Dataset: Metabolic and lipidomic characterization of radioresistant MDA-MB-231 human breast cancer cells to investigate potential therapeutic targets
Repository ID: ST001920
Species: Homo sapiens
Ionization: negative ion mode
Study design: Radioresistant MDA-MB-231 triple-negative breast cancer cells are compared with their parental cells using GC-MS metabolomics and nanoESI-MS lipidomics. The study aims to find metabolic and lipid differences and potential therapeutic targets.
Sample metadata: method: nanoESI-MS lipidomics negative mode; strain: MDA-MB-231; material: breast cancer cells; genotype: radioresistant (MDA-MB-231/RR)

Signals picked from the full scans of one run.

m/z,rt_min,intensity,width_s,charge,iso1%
637.2,1.08,3.2e3,1,-,-
831.6,1.08,3.0e3,4,-,-
575.1,1.08,2.9e3,3,-,-
765.5,1.08,2.8e3,3,-,-
539.1,1.08,6.3e3,5,-,-
613.2,1.08,5.1e3,2,-,-
606.2,1.08,4.8e3,6,-,-
809.4,1.08,4.5e3,11,-,-
567.1,1.08,6.4e3,17,-,-
592.1,1.08,6.3e3,12,-,-
539.3,1.08,5.7e3,3,-,-
534.6,1.08,4.0e3,1,-,-
634.1,1.08,3.0e3,6,-,-
582.5,1.09,7.0e3,10,-,-
576.4,1.09,3.5e3,1,-,-
601.1,1.09,3.2e3,9,-,-
1069.9,1.09,3.1e3,1,-,-
640.3,1.09,2.9e3,2,-,-
557.0,1.09,5.6e3,7,-,-
590.1,1.09,5.5e3,7,-,-
558.4,1.09,5.4e3,6,-,-
509.0,1.09,4.8e3,6,-,-
511.1,1.09,4.4e3,4,-,-
597.4,1.09,4.2e3,1,-,-
566.7,1.09,4.7e3,3,-,-
598.5,1.09,3.3e3,3,-,-
552.1,1.09,3.7e3,9,-,-
747.6,1.10,7.1e3,4,-,-
606.7,1.10,6.0e3,1,-,-
808.8,1.10,5.1e3,4,-,-
806.4,1.10,4.2e3,4,-,-
863.7,1.10,3.8e3,6,-,-
593.0,1.10,3.1e3,4,-,-
834.9,1.10,2.9e3,3,-,-
748.6,1.10,6.6e3,8,-,-
784.0,1.10,4.5e3,9,-,-
750.5,1.10,3.4e3,6,1,70
632.7,1.10,3.0e3,3,-,-
568.3,1.10,5.8e3,2,1,42
614.3,1.10,5.6e3,2,-,-
591.8,1.10,4.3e3,3,-,-
635.0,1.10,3.7e3,3,-,-
605.0,1.10,3.2e3,6,-,-
559.7,1.10,3.9e3,4,-,-
577.5,1.10,3.8e3,4,-,-
641.1,1.10,3.0e3,10,-,-
552.9,1.10,3.0e3,7,-,-
605.8,1.10,2.9e3,5,-,-
610.8,1.11,6.9e3,2,-,-
556.8,1.11,4.9e3,1,-,-
598.2,1.11,4.4e3,3,-,-
539.6,1.11,4.1e3,2,-,-
633.1,1.11,3.3e3,1,-,-
612.4,1.11,7.1e3,5,-,-
759.5,1.11,6.2e3,7,-,-
580.1,1.11,5.2e3,10,-,-
595.5,1.11,4.2e3,3,-,-
630.9,1.11,3.3e3,1,-,-
635.8,1.11,2.8e3,4,-,-
560.6,1.11,7.1e3,7,-,-
615.6,1.11,5.1e3,1,-,-
775.7,1.11,4.0e3,1,-,-
1040.6,1.11,3.8e3,8,-,-
722.5,1.11,3.3e3,3,-,-
538.1,1.11,5.3e3,6,-,-
758.0,1.11,4.5e3,12,-,-
534.4,1.11,4.5e3,2,-,-
638.9,1.11,2.8e3,7,-,-
558.1,1.12,5.4e3,3,-,-
509.1,1.12,4.6e3,5,-,-
549.7,1.12,3.6e3,5,-,-
1063.8,1.12,3.0e3,8,1,79
818.2,1.12,4.7e3,1,-,-
808.2,1.12,6.5e3,2,-,-
634.4,1.12,3.2e3,6,-,-
749.5,1.12,3.2e3,6,-,-
836.5,1.12,3.2e3,6,-,-
776.6,1.12,3.2e3,3,-,-
579.3,1.12,3.4e3,1,-,-
773.5,1.12,3.2e3,4,-,-
611.0,1.12,6.9e3,11,-,-
819.4,1.12,4.2e3,7,-,-
1041.0,1.12,3.0e3,8,-,-
551.5,1.12,3.0e3,1,-,-
552.0,1.13,4.6e3,2,-,-
588.8,1.13,3.7e3,3,-,-
1058.6,1.13,3.1e3,3,-,-
766.5,1.13,3.1e3,3,-,-
719.6,1.13,4.6e3,6,1,66
598.0,1.13,4.5e3,12,-,-
818.6,1.13,4.3e3,2,-,-
759.2,1.13,3.7e3,3,-,-
576.9,1.13,3.2e3,3,-,-
888.6,1.13,2.8e3,4,-,-
582.8,1.13,6.9e3,3,-,-
609.6,1.13,6.3e3,11,-,-
886.6,1.13,6.0e3,3,-,-
568.1,1.13,5.7e3,6,-,-
509.2,1.13,5.1e3,4,-,-
1068.2,1.13,3.9e3,7,-,-
861.7,1.13,3.8e3,4,-,-
580.9,1.13,3.2e3,1,-,-
591.1,1.14,4.2e3,15,-,-
721.7,1.14,3.0e3,3,-,-
1038.5,1.14,3.0e3,9,-,-
745.5,1.14,2.9e3,4,-,-
539.0,1.14,6.2e3,3,-,-
534.6,1.14,4.9e3,1,-,-
614.0,1.14,6.1e3,8,-,-
1062.0,1.14,2.8e3,6,-,-
591.4,1.14,3.5e3,5,-,-
588.4,1.14,4.5e3,3,-,-
600.1,1.14,3.7e3,3,-,-
589.5,1.14,3.1e3,5,-,-
790.4,1.15,6.1e3,9,-,-
550.2,1.15,4.9e3,10,-,-
557.7,1.15,3.1e3,1,-,-
771.7,1.15,3.0e3,2,-,-
557.3,1.15,4.4e3,4,-,-
863.6,1.15,4.0e3,4,1,80
640.3,1.15,3.4e3,1,-,-
626.3,1.15,3.1e3,5,-,-
548.9,1.15,2.9e3,11,-,-
581.6,1.15,2.9e3,7,-,-
539.1,1.15,6.3e3,5,1,51
558.4,1.15,5.4e3,7,-,-
1063.1,1.15,3.1e3,7,-,-
747.7,1.15,5.9e3,3,-,-
597.2,1.15,4.1e3,7,-,-
1063.9,1.15,3.7e3,6,1,70
600.3,1.15,3.7e3,3,-,-
1061.5,1.15,3.5e3,2,-,-
593.1,1.15,3.3e3,4,-,-
1041.6,1.15,3.3e3,7,-,-
534.0,1.15,3.3e3,7,-,-
887.6,1.15,6.2e3,4,1,40
761.3,1.15,5.8e3,6,-,-
835.6,1.15,4.9e3,8,-,-
593.5,1.15,4.6e3,6,-,-
642.1,1.15,4.5e3,4,1,52
1068.5,1.15,3.7e3,1,-,-
831.6,1.15,3.6e3,5,-,-
832.7,1.15,3.6e3,4,-,-
722.5,1.15,3.2e3,8,-,-
1013.4,1.15,3.2e3,2,-,-
583.5,1.16,6.9e3,6,-,-
806.9,1.16,5.2e3,5,-,-
835.4,1.16,4.2e3,2,-,-
614.9,1.16,4.1e3,6,-,-
774.5,1.16,3.8e3,10,-,-
604.7,1.16,3.3e3,10,-,-
1066.2,1.16,3.2e3,3,-,-
766.6,1.16,2.9e3,4,-,-
639.1,1.16,2.9e3,6,-,-
749.7,1.16,2.9e3,2,-,-
1088.6,1.16,2.8e3,9,-,-
596.2,1.16,7.1e3,7,-,-
576.1,1.16,5.2e3,12,-,-
579.8,1.16,4.0e3,5,-,-
626.1,1.16,3.3e3,7,-,-
819.6,1.16,3.3e3,2,-,-
606.7,1.16,6.9e3,3,-,-
630.6,1.16,4.1e3,3,-,-
633.1,1.16,4.0e3,6,-,-
722.6,1.16,3.3e3,3,-,-
764.5,1.16,2.9e3,7,-,-
612.6,1.16,4.8e3,3,-,-
551.2,1.16,4.0e3,6,-,-
561.1,1.17,6.7e3,6,-,-
561.5,1.17,6.5e3,3,-,-
761.1,1.17,4.7e3,1,-,-
553.2,1.17,2.9e3,8,-,-
718.5,1.17,6.1e3,4,-,-
534.3,1.17,5.0e3,1,-,-
508.9,1.17,4.9e3,4,-,-
784.6,1.17,4.2e3,5,-,-
747.0,1.17,4.1e3,2,-,-
831.5,1.17,3.7e3,8,-,-
624.3,1.17,3.1e3,8,-,-
568.1,1.17,6.1e3,4,-,-
615.6,1.17,5.3e3,1,-,-
593.2,1.17,3.9e3,2,-,-
750.5,1.17,3.7e3,11,-,-
804.3,1.17,3.6e3,3,-,-
568.4,1.17,5.2e3,1,-,-
587.7,1.17,4.9e3,2,-,-
616.9,1.17,4.2e3,9,-,-
549.2,1.17,3.1e3,2,-,-
833.3,1.17,3.0e3,6,-,-
762.3,1.17,3.8e3,4,-,-
552.0,1.17,3.5e3,4,-,-
776.6,1.17,3.0e3,4,1,71
551.4,1.17,2.9e3,2,-,-
718.6,1.18,5.6e3,3,-,-
538.4,1.18,5.3e3,7,-,-
589.0,1.18,4.0e3,7,-,-
1013.6,1.18,3.0e3,2,1,92
861.5,1.18,2.8e3,4,-,-
747.5,1.18,6.8e3,3,-,-
631.0,1.18,4.6e3,9,-,-
790.6,1.18,4.5e3,2,-,-
578.4,1.18,5.9e3,2,-,-
613.9,1.18,5.2e3,9,-,-
719.6,1.18,4.4e3,5,-,-
626.2,1.18,3.4e3,5,-,-
639.9,1.18,3.3e3,5,-,-
693.5,1.18,3.0e3,4,-,-
641.0,1.18,2.8e3,7,-,-
587.4,1.18,7.2e3,3,-,-
567.2,1.18,5.6e3,10,-,-
539.8,1.18,3.7e3,3,-,-
533.1,1.18,3.2e3,8,-,-
618.3,1.18,3.4e3,4,-,-
834.7,1.18,3.0e3,3,-,-
568.1,1.19,6.3e3,6,-,-
618.1,1.19,4.4e3,5,-,-
599.6,1.19,2.8e3,1,-,-
606.9,1.19,6.8e3,3,-,-
617.1,1.19,3.7e3,2,-,-
745.6,1.19,2.9e3,7,-,-
789.5,1.19,6.0e3,7,-,-
556.9,1.19,5.1e3,7,-,-
590.4,1.19,4.7e3,1,-,-
599.9,1.19,4.4e3,3,-,-
534.5,1.19,4.0e3,1,-,-
637.0,1.19,3.5e3,6,-,-
538.8,1.19,5.4e3,8,-,-
749.5,1.19,3.5e3,5,-,-
633.3,1.19,3.3e3,2,-,-
627.3,1.19,3.1e3,6,-,-
746.5,1.19,2.9e3,6,-,-
607.8,1.20,6.5e3,5,-,-
785.0,1.20,4.5e3,2,-,-
511.1,1.20,4.4e3,13,-,-
540.3,1.20,4.2e3,5,-,-
805.7,1.20,3.6e3,10,-,-
833.6,1.20,3.2e3,6,-,-
816.5,1.20,3.2e3,5,1,48
588.5,1.20,3.6e3,3,-,-
1062.6,1.20,3.2e3,7,-,-
1065.8,1.20,3.9e3,17,-,-
774.5,1.20,3.8e3,8,-,-
510.2,1.20,3.1e3,13,-,-
864.7,1.20,3.1e3,3,-,-
575.5,1.20,3.1e3,4,-,-
761.8,1.20,4.4e3,4,-,-
615.3,1.20,3.7e3,4,-,-
749.6,1.20,3.5e3,6,-,-
628.2,1.20,3.2e3,11,-,-
809.0,1.20,4.9e3,5,-,-
577.5,1.20,4.8e3,2,-,-
632.7,1.20,4.2e3,5,-,-
719.6,1.20,4.1e3,3,-,-
1040.6,1.20,3.1e3,4,-,-
595.2,1.21,6.2e3,5,-,-
592.2,1.21,5.9e3,9,-,-
630.2,1.21,3.7e3,5,-,-
552.2,1.21,4.8e3,7,1,57
887.6,1.21,4.8e3,5,-,-
550.3,1.21,4.3e3,2,-,-
819.5,1.21,4.2e3,2,-,-
624.2,1.21,4.0e3,4,-,-
548.8,1.21,2.9e3,7,-,-
759.7,1.21,7.1e3,12,-,-
534.1,1.21,3.9e3,4,-,-
551.7,1.21,3.0e3,6,-,-
560.7,1.21,7.1e3,2,-,-
632.1,1.21,3.7e3,8,-,-
719.8,1.21,2.9e3,1,-,-
609.8,1.21,5.4e3,2,-,-
580.2,1.21,5.2e3,8,-,-
886.6,1.21,5.1e3,5,-,-
537.8,1.21,4.7e3,6,-,-
559.9,1.21,4.7e3,5,-,-
818.1,1.21,3.9e3,2,-,-
569.2,1.21,3.2e3,11,-,-
656.4,1.21,3.1e3,4,-,-
632.5,1.21,3.0e3,1,-,-
593.6,1.22,6.1e3,3,-,-
590.0,1.22,5.9e3,7,-,-
1067.6,1.22,3.5e3,15,-,-
810.7,1.22,2.9e3,5,-,-
748.6,1.22,6.5e3,9,-,-
834.4,1.22,3.8e3,16,-,-
722.6,1.22,3.1e3,5,-,-
807.0,1.22,5.9e3,9,-,-
538.2,1.22,5.6e3,4,-,-
617.9,1.22,4.2e3,5,-,-
863.6,1.22,4.1e3,5,-,-
540.0,1.22,3.8e3,7,-,-
863.6,1.22,3.7e3,6,-,-
607.1,1.22,6.6e3,9,-,-
613.1,1.22,5.6e3,11,-,-
595.0,1.22,5.4e3,5,-,-
509.1,1.22,5.0e3,6,-,-
758.0,1.22,4.8e3,16,-,-
558.0,1.22,4.5e3,6,-,-
581.3,1.22,3.7e3,5,-,-
626.0,1.22,3.1e3,8,1,56
761.4,1.23,6.1e3,2,-,-
539.1,1.23,7.0e3,3,-,-
592.1,1.23,5.9e3,11,-,-
595.5,1.23,5.2e3,1,-,-
887.6,1.23,4.9e3,7,-,-
588.9,1.23,4.1e3,9,-,-
591.7,1.23,3.6e3,2,-,-
631.4,1.23,3.2e3,5,-,-
819.4,1.23,4.3e3,5,1,60
576.3,1.23,4.0e3,3,-,-
748.8,1.23,3.8e3,1,-,-
598.4,1.23,3.8e3,4,-,-
615.8,1.23,6.3e3,1,-,-
511.2,1.23,4.8e3,5,-,-
631.1,1.23,3.8e3,8,-,-
576.9,1.23,3.4e3,4,-,-
612.3,1.23,7.1e3,10,-,-
785.0,1.23,4.5e3,2,-,-
616.5,1.23,4.5e3,1,-,-
809.6,1.23,4.1e3,2,-,-
863.8,1.23,3.6e3,2,-,-
557.8,1.23,3.3e3,3,-,-
590.1,1.24,5.7e3,9,-,-
606.3,1.24,4.9e3,6,-,-
597.3,1.24,4.3e3,7,-,-
590.7,1.24,3.4e3,7,-,-
762.0,1.24,3.1e3,2,-,-
638.4,1.24,2.9e3,1,-,-
747.5,1.24,6.3e3,3,-,-
577.7,1.24,5.2e3,1,-,-
599.8,1.24,4.1e3,18,-,-
634.7,1.24,3.4e3,4,-,-
720.5,1.24,3.1e3,9,-,-
533.5,1.24,3.0e3,7,-,-
593.1,1.24,4.7e3,4,-,-
759.5,1.24,4.1e3,1,-,-
623.8,1.24,3.1e3,8,-,-
558.9,1.24,7.1e3,5,-,-
630.6,1.24,4.0e3,4,-,-
638.2,1.24,3.0e3,9,-,-
609.2,1.24,6.7e3,1,-,-
761.5,1.24,5.3e3,2,-,-
631.0,1.24,3.7e3,7,-,-
719.3,1.24,3.4e3,1,-,-
590.8,1.24,3.0e3,3,-,-
615.7,1.25,6.0e3,2,-,-
509.0,1.25,4.7e3,10,-,-
579.4,1.25,3.7e3,5,-,-
808.7,1.25,5.9e3,10,-,-
818.4,1.25,5.6e3,6,-,-
567.5,1.25,4.6e3,3,-,-
606.7,1.25,6.9e3,5,-,-
595.2,1.25,5.5e3,7,-,-
606.1,1.25,4.7e3,6,-,-
818.9,1.25,3.3e3,4,-,-
553.1,1.25,3.1e3,7,-,-
777.5,1.25,3.0e3,7,1,70
559.0,1.26,6.6e3,1,-,-
784.4,1.26,4.0e3,7,-,-
550.7,1.26,3.5e3,4,-,-
568.1,1.26,7.0e3,6,-,-
632.2,1.26,5.0e3,5,-,-
615.3,1.26,4.4e3,2,-,-
766.5,1.26,4.0e3,5,-,-
718.2,1.26,3.9e3,1,-,-
592.8,1.26,3.2e3,9,-,-
577.1,1.26,4.8e3,8,-,-
721.5,1.26,3.6e3,8,-,-
634.1,1.26,3.3e3,3,-,-
888.7,1.26,3.3e3,10,-,-
861.6,1.26,3.0e3,6,-,-
601.0,1.26,2.9e3,4,-,-
719.6,1.26,3.7e3,2,-,-
588.5,1.26,3.2e3,3,-,-
790.8,1.26,3.1e3,2,-,-
608.6,1.26,6.6e3,2,-,-
616.3,1.26,6.3e3,3,-,-
611.7,1.26,6.1e3,8,-,-
633.2,1.26,4.7e3,2,-,-
606.3,1.26,4.5e3,5,-,-
626.2,1.26,4.3e3,4,-,-
1067.3,1.26,3.8e3,7,1,93
775.6,1.26,3.1e3,4,-,-
613.1,1.27,5.9e3,7,-,-
538.1,1.27,5.8e3,6,-,-
809.5,1.27,4.8e3,7,-,-
1038.4,1.27,3.6e3,5,-,-
509.4,1.27,3.6e3,1,-,-
1087.9,1.27,3.3e3,2,-,-
811.0,1.27,3.1e3,2,-,-
569.2,1.27,3.0e3,7,-,-
592.0,1.27,4.5e3,2,-,-
632.3,1.27,4.3e3,4,-,-
550.0,1.27,4.2e3,4,-,-
556.3,1.27,3.6e3,2,-,-
604.9,1.27,3.0e3,3,-,-
593.5,1.27,5.0e3,2,-,-
776.5,1.27,3.1e3,6,-,-
761.2,1.27,5.4e3,7,-,-
639.9,1.27,4.2e3,5,-,-
551.7,1.27,3.5e3,3,-,-
